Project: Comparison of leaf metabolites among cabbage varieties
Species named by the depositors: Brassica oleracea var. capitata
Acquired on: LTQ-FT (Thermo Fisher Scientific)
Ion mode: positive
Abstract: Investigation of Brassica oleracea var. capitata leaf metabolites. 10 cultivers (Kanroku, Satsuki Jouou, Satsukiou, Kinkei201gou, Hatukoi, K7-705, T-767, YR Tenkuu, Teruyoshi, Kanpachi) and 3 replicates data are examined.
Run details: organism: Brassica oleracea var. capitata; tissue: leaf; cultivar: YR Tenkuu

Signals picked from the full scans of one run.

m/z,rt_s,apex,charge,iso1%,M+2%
609.237,2628,9.3e3,-,-,-
933.577,2628,6.9e3,-,-,-
469.347,2628,5.9e3,-,-,-
380.028,2630,2.8e4,-,-,-
1123.716,2630,2.5e4,-,-,-
309.997,2630,2.3e4,-,-,-
327.271,2630,2.2e4,-,-,-
495.113,2630,1.9e4,-,-,-
253.086,2632,1.3e4,-,-,-
1218.774,2634,1.1e4,-,-,-
782.569,2636,2.0e4,1,51,-
540.604,2636,1.6e4,-,-,-
1121.732,2636,1.4e4,-,-,-
818.914,2636,1.4e4,-,-,-
359.754,2636,1.3e4,-,-,-
377.047,2636,1.0e4,-,-,-
610.271,2636,8.1e3,-,-,-
382.029,2637,2.9e4,-,-,-
540.621,2637,7.1e3,3,119,-
266.232,2639,3.3e4,-,-,-
778.498,2639,5.7e3,-,-,-
469.340,2639,4.5e3,-,-,-
726.345,2641,1.6e4,-,-,-
1102.618,2641,9.0e3,-,-,-
1219.777,2641,8.5e3,-,-,-
309.997,2643,2.1e4,-,-,-
327.271,2643,1.9e4,-,-,-
341.250,2643,7.1e3,-,-,-
591.498,2645,3.8e4,-,-,-
818.412,2645,2.0e4,-,-,-
378.018,2647,1.0e4,-,-,-
383.032,2649,7.0e3,-,-,-
539.617,2651,1.4e4,-,-,-
601.349,2651,8.2e3,-,-,-
327.271,2653,1.7e4,-,-,-
376.021,2653,1.2e4,-,-,-
655.397,2653,1.1e4,-,-,-
916.609,2653,1.0e4,-,-,-
1118.764,2653,1.0e4,-,-,-
933.635,2655,3.2e4,1,40,-
695.464,2655,1.1e4,-,-,-
1142.662,2655,1.0e4,-,-,-
592.501,2656,1.6e4,-,-,-
541.615,2656,1.1e4,-,-,-
727.348,2656,8.6e3,-,-,-
309.997,2658,2.4e4,-,-,-
269.815,2658,9.4e3,-,-,-
382.029,2660,2.8e4,-,-,-
719.550,2660,1.4e4,-,-,-
378.018,2660,7.3e3,-,-,-
359.752,2662,1.4e4,-,-,-
539.633,2662,1.3e4,-,-,-
381.026,2662,7.6e3,-,-,-
391.284,2662,7.3e3,-,-,-
266.232,2664,2.9e4,-,-,-
753.551,2664,2.3e4,-,-,-
235.165,2664,1.4e4,-,-,-
810.956,2664,9.3e3,-,-,-
311.994,2664,7.4e3,-,-,-
540.624,2664,7.1e3,3,132,-
592.501,2666,1.4e4,-,-,-
223.538,2666,1.0e4,-,-,-
376.052,2666,5.7e3,-,-,-
726.376,2668,1.7e4,-,-,-
327.271,2670,2.1e4,-,-,-
1104.703,2670,9.9e3,-,-,-
591.488,2670,8.3e3,-,-,-
308.000,2672,2.9e4,-,-,-
812.420,2672,1.0e4,-,-,-
1134.745,2672,7.5e3,-,-,-
378.046,2674,1.6e4,-,-,-
718.546,2675,2.6e4,-,-,-
540.604,2675,1.9e4,-,-,-
932.608,2675,1.3e4,-,-,-
754.555,2675,1.1e4,-,-,-
223.540,2677,1.0e4,-,-,-
266.232,2679,2.9e4,-,-,-
249.206,2679,1.5e4,-,-,-
223.537,2679,9.4e3,-,-,-
381.035,2681,3.8e4,1,16,-
647.392,2681,2.3e4,-,-,-
327.271,2681,2.0e4,-,-,-
1133.742,2681,1.8e4,-,-,-
556.172,2681,1.4e4,-,-,-
308.000,2683,2.4e4,-,-,-
269.812,2683,1.7e4,-,-,-
463.130,2685,2.7e4,-,-,-
378.018,2685,1.5e4,-,-,-
1119.657,2685,1.4e4,-,-,-
376.021,2685,1.3e4,-,-,-
541.614,2685,1.3e4,-,-,-
954.557,2689,1.7e4,1,59,-
603.365,2689,1.5e4,-,-,-
539.626,2689,1.4e4,-,-,-
775.496,2689,7.5e3,-,-,-
382.029,2691,2.7e4,-,-,-
615.489,2691,1.3e4,-,-,-
754.556,2691,7.3e3,-,-,-
376.051,2693,6.6e3,-,-,-
266.232,2695,2.6e4,-,-,-
